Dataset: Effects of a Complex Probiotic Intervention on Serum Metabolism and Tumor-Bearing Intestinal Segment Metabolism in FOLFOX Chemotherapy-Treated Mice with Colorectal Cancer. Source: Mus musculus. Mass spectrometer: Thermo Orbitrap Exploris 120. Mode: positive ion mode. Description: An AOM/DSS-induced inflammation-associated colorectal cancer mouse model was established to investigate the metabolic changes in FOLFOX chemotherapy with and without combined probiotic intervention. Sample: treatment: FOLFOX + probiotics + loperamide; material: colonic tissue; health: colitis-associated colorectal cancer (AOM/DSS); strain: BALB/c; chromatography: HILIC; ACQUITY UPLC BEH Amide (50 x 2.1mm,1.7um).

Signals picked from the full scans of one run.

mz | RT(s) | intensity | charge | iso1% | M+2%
241.154 | 194 | 1.8e6 | 1 | 13 | -
181.028 | 194 | 9.2e5 | 1 | 6 | -
230.186 | 194 | 9.0e5 | - | - | -
97.076 | 194 | 8.9e5 | - | - | -
245.160 | 194 | 5.1e5 | - | - | -
216.123 | 194 | 4.9e5 | - | - | -
274.274 | 194 | 4.2e5 | 1 | 22 | -
84.081 | 194 | 3.9e5 | - | - | -
225.207 | 194 | 3.9e5 | - | - | -
234.133 | 194 | 3.8e5 | - | - | -
114.055 | 194 | 3.0e5 | - | - | -
106.086 | 194 | 2.6e5 | - | - | -
140.118 | 194 | 2.3e5 | - | - | -
140.002 | 195 | 1.0e6 | - | - | -
171.149 | 195 | 8.2e5 | 1 | 10 | -
124.024 | 195 | 3.9e5 | - | - | -
152.070 | 195 | 3.4e5 | - | - | -
127.100 | 195 | 2.6e5 | - | - | -
136.062 | 195 | 2.2e5 | - | - | -
111.055 | 195 | 2.2e5 | - | - | -
102.128 | 195 | 2.2e5 | - | - | -
147.076 | 196 | 2.2e6 | 1 | 5 | 4
145.108 | 196 | 1.9e6 | 1 | 6 | 10
121.105 | 196 | 1.9e6 | - | - | -
144.982 | 196 | 9.2e5 | - | - | -
160.108 | 196 | 6.3e5 | - | - | -
320.163 | 196 | 6.1e5 | - | - | -
215.139 | 196 | 5.8e5 | - | - | -
162.899 | 196 | 4.8e5 | - | - | -
146.980 | 196 | 4.1e5 | - | - | -
222.988 | 196 | 3.7e5 | - | - | -
282.839 | 196 | 3.1e5 | - | - | -
126.097 | 196 | 3.1e5 | - | - | -
182.081 | 196 | 2.9e5 | - | - | -
90.091 | 196 | 2.9e5 | - | - | -
100.076 | 196 | 2.2e5 | - | - | -
103.050 | 196 | 2.7e6 | - | - | -
128.070 | 196 | 1.7e6 | 1 | 5 | -
292.175 | 196 | 6.1e5 | - | - | -
315.177 | 196 | 4.7e5 | - | - | -
156.149 | 196 | 4.6e5 | - | - | -
258.145 | 196 | 3.5e5 | - | - | -
150.058 | 196 | 3.5e5 | - | - | -
74.071 | 196 | 2.7e5 | - | - | -
200.894 | 196 | 2.2e5 | - | - | -
288.203 | 197 | 1.5e6 | - | - | -
72.081 | 197 | 1.3e6 | - | - | -
276.166 | 197 | 1.2e6 | - | - | -
78.956 | 197 | 1.1e6 | - | - | -
317.193 | 197 | 1.1e6 | 1 | 14 | -
213.123 | 197 | 1.0e6 | 1 | 9 | -
89.107 | 197 | 9.5e5 | - | - | -
182.092 | 197 | 9.4e5 | - | - | -
357.224 | 197 | 4.8e5 | - | - | -
86.096 | 197 | 4.5e5 | - | - | -
322.212 | 197 | 4.1e5 | - | - | -
203.150 | 197 | 3.9e5 | - | - | -
312.192 | 197 | 3.9e5 | - | - | -
310.176 | 197 | 3.8e5 | - | - | -
156.077 | 197 | 3.7e5 | - | - | -
331.209 | 197 | 3.4e5 | - | - | -
326.207 | 197 | 3.2e5 | - | - | -
165.066 | 197 | 2.4e5 | - | - | -
86.060 | 197 | 2.3e5 | - | - | -
144.927 | 198 | 1.9e6 | - | - | -
232.165 | 198 | 1.9e6 | - | - | -
322.187 | 198 | 1.7e6 | - | - | -
250.892 | 198 | 9.8e5 | - | - | -
188.128 | 198 | 6.5e5 | - | - | -
157.083 | 198 | 4.5e5 | - | - | -
279.975 | 198 | 2.6e6 | - | - | -
361.978 | 198 | 1.9e6 | - | - | -
174.011 | 198 | 1.3e6 | - | - | -
451.911 | 198 | 1.0e6 | - | - | -
239.983 | 198 | 7.7e5 | - | - | -
387.235 | 198 | 7.6e5 | - | - | -
290.884 | 198 | 5.9e5 | - | - | -
144.048 | 198 | 5.6e5 | - | - | -
122.071 | 198 | 3.6e5 | - | - | -
120.966 | 198 | 3.5e5 | - | - | -
99.055 | 198 | 2.6e5 | - | - | -
373.255 | 198 | 2.4e5 | - | - | -
256.014 | 199 | 2.6e6 | - | - | -
380.027 | 199 | 2.4e6 | - | - | -
202.969 | 199 | 1.2e6 | - | - | -
254.147 | 199 | 9.4e5 | - | - | -
308.933 | 199 | 7.2e5 | - | - | -
443.981 | 199 | 7.1e5 | - | - | -
566.888 | 199 | 7.1e5 | - | - | -
242.962 | 199 | 5.0e5 | - | - | -
378.921 | 199 | 4.8e5 | - | - | -
266.923 | 199 | 3.7e5 | - | - | -
332.136 | 199 | 3.5e5 | - | - | -
135.003 | 199 | 3.2e5 | - | - | -
348.926 | 199 | 2.5e5 | - | - | -
726.936 | 200 | 2.6e6 | - | - | -
578.961 | 200 | 2.6e6 | 1 | 26 | -
287.070 | 200 | 2.6e6 | - | - | -
284.972 | 200 | 2.5e6 | - | - | -
784.977 | 200 | 2.3e6 | - | - | -
458.945 | 200 | 2.2e6 | - | - | -
376.942 | 200 | 2.1e6 | - | - | -
520.919 | 200 | 2.1e6 | 1 | 38 | -
586.891 | 200 | 1.9e6 | - | - | -
504.888 | 200 | 1.9e6 | - | - | -
704.953 | 200 | 1.8e6 | 1 | 16 | -
462.030 | 200 | 1.8e6 | - | - | -
472.997 | 200 | 1.8e6 | - | - | -
646.912 | 200 | 1.7e6 | - | - | -
808.939 | 200 | 1.5e6 | - | - | -
254.982 | 200 | 1.5e6 | - | - | -
624.930 | 200 | 1.5e6 | - | - | -
542.927 | 200 | 1.5e6 | 1 | 14 | -
518.966 | 200 | 1.4e6 | 1 | 22 | -
786.955 | 200 | 1.3e6 | - | - | -
146.019 | 200 | 1.3e6 | - | - | -
460.924 | 200 | 1.3e6 | - | - | -
728.914 | 200 | 1.3e6 | - | - | -
668.894 | 200 | 1.2e6 | - | - | -
564.909 | 200 | 1.2e6 | - | - | -
706.933 | 200 | 1.2e6 | - | - | -
866.981 | 200 | 1.2e6 | - | - | -
602.922 | 200 | 1.1e6 | - | - | -
648.891 | 200 | 1.0e6 | - | - | -
366.975 | 200 | 9.8e5 | - | - | -
660.964 | 200 | 9.6e5 | - | - | -
520.945 | 200 | 9.5e5 | - | - | -
810.917 | 200 | 8.6e5 | - | - | -
482.906 | 200 | 8.6e5 | - | - | -
730.893 | 200 | 8.5e5 | - | - | -
544.034 | 200 | 8.5e5 | - | - | -
626.910 | 200 | 8.4e5 | - | - | -
750.897 | 200 | 8.2e5 | - | - | -
270.978 | 200 | 8.2e5 | - | - | -
832.900 | 200 | 7.3e5 | - | - | -
448.978 | 200 | 7.3e5 | - | - | -
628.888 | 200 | 7.3e5 | - | - | -
812.897 | 200 | 7.0e5 | - | - | -
649.999 | 200 | 6.8e5 | - | - | -
228.022 | 200 | 6.8e5 | - | - | -
522.925 | 200 | 6.5e5 | - | - | -
588.871 | 200 | 6.5e5 | - | - | -
788.934 | 200 | 6.2e5 | - | - | -
533.910 | 200 | 5.8e5 | - | - | -
870.939 | 200 | 5.7e5 | - | - | -
390.937 | 200 | 5.5e5 | - | - | -
610.851 | 200 | 4.7e5 | - | - | -
792.894 | 200 | 4.3e5 | - | - | -
418.989 | 200 | 4.3e5 | - | - | -
336.986 | 200 | 4.1e5 | - | - | -
790.916 | 200 | 3.8e5 | - | - | -
814.877 | 200 | 3.5e5 | - | - | -
710.891 | 200 | 3.3e5 | - | - | -
299.009 | 200 | 3.2e5 | - | - | -
272.956 | 200 | 3.1e5 | - | - | -
271.973 | 200 | 2.9e5 | - | - | -
663.836 | 200 | 2.6e5 | - | - | -
426.988 | 200 | 2.6e5 | - | - | -
318.925 | 200 | 2.4e5 | - | - | -
528.014 | 200 | 2.5e6 | - | - | -
404.002 | 200 | 2.4e6 | - | - | -
586.056 | 200 | 2.1e6 | - | - | -
610.017 | 200 | 2.1e6 | - | - | -
155.056 | 200 | 1.9e6 | - | - | -
177.037 | 200 | 1.6e6 | - | - | -
390.994 | 200 | 1.5e6 | - | - | -
551.975 | 200 | 1.5e6 | - | - | -
692.020 | 200 | 1.5e6 | - | - | -
529.993 | 200 | 1.1e6 | - | - | -
469.972 | 200 | 1.1e6 | - | - | -
192.014 | 200 | 1.1e6 | - | - | -
486.003 | 200 | 6.9e5 | - | - | -
447.990 | 200 | 6.8e5 | - | - | -
611.995 | 200 | 6.4e5 | - | - | -
172.979 | 200 | 4.9e5 | - | - | -
531.972 | 200 | 4.6e5 | - | - | -
90.976 | 200 | 4.1e5 | - | - | -
695.978 | 200 | 4.0e5 | - | - | -
152.022 | 200 | 3.1e5 | - | - | -
172.030 | 200 | 3.0e5 | - | - | -
555.934 | 200 | 2.7e5 | - | - | -
328.035 | 201 | 2.5e6 | - | - | -
246.032 | 201 | 2.0e6 | - | - | -
387.969 | 201 | 2.0e6 | - | - | -
144.985 | 201 | 1.2e6 | - | - | -
410.038 | 201 | 1.0e6 | - | - | -
449.969 | 201 | 7.9e5 | - | - | -
104.986 | 201 | 7.0e5 | - | - | -
493.933 | 201 | 4.9e5 | - | - | -
365.987 | 201 | 4.3e5 | - | - | -
137.045 | 201 | 4.1e5 | - | - | -
511.970 | 201 | 3.8e5 | - | - | -
105.000 | 201 | 3.5e5 | - | - | -
106.971 | 201 | 2.9e5 | - | - | -
672.852 | 201 | 2.9e5 | - | - | -
104.964 | 201 | 2.6e5 | - | - | -
435.978 | 201 | 2.6e5 | - | - | -
615.954 | 201 | 2.6e5 | - | - | -
175.119 | 202 | 2.8e6 | - | - | -
133.074 | 202 | 2.3e6 | - | - | -
104.996 | 202 | 1.1e6 | - | - | -
268.015 | 202 | 7.7e5 | - | - | -
294.938 | 202 | 5.9e5 | - | - | -
269.994 | 202 | 5.4e5 | - | - | -
471.951 | 202 | 4.8e5 | - | - | -
391.989 | 202 | 4.2e5 | - | - | -
427.963 | 202 | 3.8e5 | - | - | -
344.984 | 202 | 3.5e5 | - | - | -
595.952 | 202 | 3.5e5 | - | - | -
533.951 | 202 | 3.4e5 | - | - | -
353.976 | 202 | 2.4e5 | - | - | -
116.082 | 202 | 2.1e6 | - | - | -
309.986 | 202 | 7.5e5 | - | - | -
544.906 | 202 | 6.3e5 | - | - | -
85.132 | 202 | 5.9e5 | - | - | -
506.867 | 202 | 5.6e5 | - | - | -
650.871 | 202 | 5.4e5 | - | - | -
318.900 | 203 | 2.0e6 | - | - | -
400.903 | 203 | 2.0e6 | - | - | -
592.829 | 203 | 1.3e6 | - | - | -
462.878 | 203 | 1.1e6 | - | - | -
738.810 | 203 | 9.3e5 | - | - | -
484.886 | 203 | 8.7e5 | - | - | -
252.928 | 203 | 5.0e5 | - | - | -
247.004 | 203 | 4.4e5 | - | - | -
734.851 | 203 | 4.3e5 | - | - | -
636.792 | 203 | 3.7e5 | - | - | -
610.861 | 203 | 3.3e5 | - | - | -
486.865 | 204 | 1.9e6 | 1 | 10 | -
632.847 | 204 | 1.4e6 | 1 | 14 | -
548.865 | 204 | 1.4e6 | - | - | -
716.830 | 204 | 1.3e6 | 1 | 15 | -
266.098 | 204 | 1.2e6 | - | - | -
508.846 | 204 | 9.7e5 | - | - | -
546.886 | 204 | 9.2e5 | - | - | -
652.849 | 204 | 8.2e5 | - | - | -
486.840 | 204 | 8.0e5 | - | - | -
125.021 | 204 | 6.5e5 | - | - | -
694.847 | 204 | 5.8e5 | - | - | -
380.900 | 204 | 5.7e5 | - | - | -
990.757 | 204 | 4.7e5 | - | - | -
882.815 | 204 | 4.4e5 | - | - | -
1052.757 | 204 | 4.1e5 | - | - | -
778.828 | 204 | 4.0e5 | - | - | -
411.010 | 204 | 3.5e5 | - | - | -
674.833 | 204 | 3.4e5 | - | - | -
568.842 | 204 | 3.1e5 | - | - | -
926.783 | 204 | 3.1e5 | - | - | -
1074.739 | 204 | 2.9e5 | - | - | -
441.891 | 204 | 2.8e5 | - | - | -
1136.742 | 204 | 2.7e5 | - | - | -
769.812 | 204 | 2.2e5 | - | - | -
402.882 | 204 | 2.6e6 | - | - | -
424.864 | 204 | 2.3e6 | - | - | -
446.846 | 204 | 2.2e6 | - | - | -
570.847 | 204 | 2.0e6 | 1 | 10 | -
654.829 | 204 | 1.8e6 | 1 | 12 | -
464.882 | 204 | 1.4e6 | - | - | -
526.883 | 204 | 1.1e6 | - | - | -
676.811 | 204 | 1.0e6 | - | - | -
800.811 | 204 | 9.5e5 | - | - | -
462.902 | 204 | 9.5e5 | - | - | -
630.867 | 204 | 9.4e5 | - | - | -
884.793 | 204 | 8.6e5 | - | - | -
782.775 | 204 | 8.4e5 | - | - | -
296.918 | 204 | 8.1e5 | - | - | -
528.849 | 204 | 7.8e5 | - | - | -
968.776 | 204 | 7.6e5 | - | - | -
524.904 | 204 | 7.6e5 | - | - | -
530.828 | 204 | 7.6e5 | - | - | -
822.794 | 204 | 6.9e5 | - | - | -
698.794 | 204 | 6.3e5 | - | - | -
568.868 | 204 | 5.9e5 | - | - | -
544.881 | 204 | 5.8e5 | - | - | -
614.811 | 204 | 5.8e5 | - | - | -
590.849 | 204 | 5.5e5 | - | - | -
208.938 | 204 | 5.1e5 | - | - | -
375.957 | 204 | 4.9e5 | - | - | -
798.832 | 204 | 4.8e5 | - | - | -
692.867 | 204 | 4.6e5 | - | - | -
332.895 | 204 | 4.2e5 | - | - | -
758.813 | 204 | 4.1e5 | - | - | -
736.832 | 204 | 3.5e5 | - | - | -
608.887 | 204 | 3.5e5 | - | - | -
796.852 | 204 | 3.3e5 | - | - | -
335.927 | 204 | 3.2e5 | - | - | -
928.758 | 204 | 3.1e5 | - | - | -
880.835 | 204 | 3.1e5 | - | - | -
425.859 | 204 | 3.0e5 | - | - | -
844.775 | 204 | 2.9e5 | - | - | -
904.795 | 204 | 2.7e5 | - | - | -
459.942 | 204 | 2.7e5 | - | - | -
634.816 | 204 | 2.5e5 | - | - | -
864.785 | 204 | 2.2e5 | - | - | -
319.895 | 205 | 8.7e5 | - | - | -
290.884 | 205 | 6.0e5 | - | - | -
552.810 | 205 | 5.6e5 | - | - | -
906.776 | 205 | 5.5e5 | - | - | -
262.982 | 205 | 5.2e5 | - | - | -
760.794 | 205 | 4.8e5 | - | - | -
356.856 | 205 | 4.4e5 | - | - | -
358.893 | 205 | 3.9e5 | - | - | -
714.851 | 205 | 3.5e5 | - | - | -
966.797 | 205 | 3.5e5 | - | - | -
820.815 | 205 | 3.1e5 | - | - | -
295.934 | 205 | 2.5e5 | - | - | -
359.888 | 206 | 4.2e5 | - | - | -
712.870 | 206 | 2.9e5 | - | - | -
118.061 | 206 | 8.5e5 | - | - | -
210.133 | 206 | 6.3e5 | - | - | -
314.182 | 206 | 2.7e5 | - | - | -
144.102 | 207 | 1.2e6 | - | - | -
413.935 | 207 | 7.3e5 | - | - | -
453.927 | 207 | 5.3e5 | - | - | -
246.156 | 207 | 5.3e5 | - | - | -
415.914 | 207 | 3.5e5 | - | - | -
519.899 | 207 | 2.8e5 | - | - | -
495.938 | 207 | 2.7e5 | - | - | -
645.879 | 207 | 2.7e5 | - | - | -
667.861 | 207 | 2.6e5 | - | - | -
583.879 | 207 | 2.6e5 | - | - | -
499.896 | 207 | 2.6e5 | - | - | -
561.897 | 207 | 2.4e5 | - | - | -
331.932 | 208 | 1.9e6 | - | - | -
265.960 | 208 | 1.3e6 | - | - | -
365.105 | 208 | 1.1e6 | - | - | -
307.970 | 208 | 1.1e6 | - | - | -
371.924 | 208 | 1.1e6 | - | - | -
347.963 | 208 | 1.0e6 | - | - | -
437.896 | 208 | 7.4e5 | - | - | -
288.203 | 208 | 7.1e5 | - | - | -
132.070 | 208 | 6.4e5 | - | - | -
274.187 | 208 | 5.9e5 | - | - | -
230.124 | 208 | 5.3e5 | - | - | -
160.133 | 208 | 5.2e5 | - | - | -
202.006 | 208 | 4.9e5 | - | - | -
477.889 | 208 | 3.5e5 | - | - | -
389.974 | 208 | 3.4e5 | - | - | -
241.999 | 208 | 3.4e5 | - | - | -
159.996 | 208 | 3.2e5 | - | - | -
267.107 | 208 | 2.8e5 | - | - | -
387.087 | 208 | 2.8e5 | - | - | -
127.106 | 208 | 2.8e5 | - | - | -
539.915 | 208 | 2.8e5 | - | - | -
325.185 | 208 | 2.4e5 | - | - | -
239.150 | 208 | 2.4e5 | - | - | -
350.937 | 208 | 2.3e5 | - | - | -
225.967 | 208 | 2.3e5 | - | - | -
188.176 | 208 | 2.4e6 | 1 | 11 | -
102.091 | 208 | 2.2e6 | - | - | -
116.082 | 208 | 1.7e6 | - | - | -
204.123 | 208 | 1.2e6 | 1 | 9 | -
129.066 | 208 | 8.5e5 | - | - | -
76.039 | 208 | 6.8e5 | - | - | -
85.132 | 208 | 6.3e5 | - | - | -
132.083 | 208 | 5.6e5 | - | - | -
160.097 | 208 | 4.1e5 | - | - | -
137.071 | 208 | 2.3e5 | - | - | -
190.144 | 209 | 1.9e6 | 1 | 10 | 6
99.055 | 209 | 1.8e6 | - | - | -
130.097 | 209 | 1.7e6 | - | - | -
332.193 | 209 | 1.2e6 | - | - | -
125.082 | 209 | 6.7e5 | - | - | -
104.066 | 209 | 3.7e5 | - | - | -
131.081 | 209 | 3.1e5 | - | - | -
75.055 | 209 | 2.8e5 | - | - | -
246.119 | 209 | 2.8e5 | - | - | -
109.076 | 209 | 2.7e5 | - | - | -
248.149 | 209 | 2.3e5 | - | - | -
207.035 | 209 | 2.3e5 | - | - | -
102.066 | 210 | 8.1e5 | - | - | -
464.262 | 210 | 7.6e5 | 1 | 24 | -
367.143 | 210 | 4.3e5 | - | - | -
184.920 | 210 | 3.2e5 | - | - | -
253.924 | 210 | 2.8e5 | - | - | -
127.123 | 210 | 2.6e5 | - | - | -
468.245 | 210 | 2.2e5 | - | - | -
246.108 | 210 | 1.6e6 | 1 | 10 | -
166.053 | 210 | 9.4e5 | - | - | -
212.974 | 210 | 5.6e5 | - | - | -
190.993 | 210 | 5.3e5 | - | - | -
384.150 | 210 | 5.3e5 | - | - | -
196.009 | 210 | 2.2e5 | - | - | -
146.165 | 211 | 2.8e6 | 1 | 8 | -
120.065 | 211 | 2.5e6 | 1 | 5 | -
206.048 | 211 | 1.9e6 | - | - | -
142.134 | 211 | 9.9e5 | - | - | -
270.156 | 211 | 3.6e5 | - | - | -
474.303 | 211 | 3.2e5 | - | - | -
125.107 | 211 | 2.6e5 | - | - | -
343.172 | 211 | 2.5e5 | - | - | -
312.191 | 211 | 2.3e5 | - | - | -
230.113 | 212 | 2.5e6 | - | - | -
83.060 | 212 | 2.2e6 | - | - | -
213.098 | 212 | 1.5e6 | - | - | -
288.166 | 212 | 1.1e6 | - | - | -
332.095 | 212 | 9.4e5 | - | - | -
289.187 | 212 | 7.3e5 | - | - | -
354.077 | 212 | 5.6e5 | - | - | -
156.149 | 212 | 5.0e5 | - | - | -
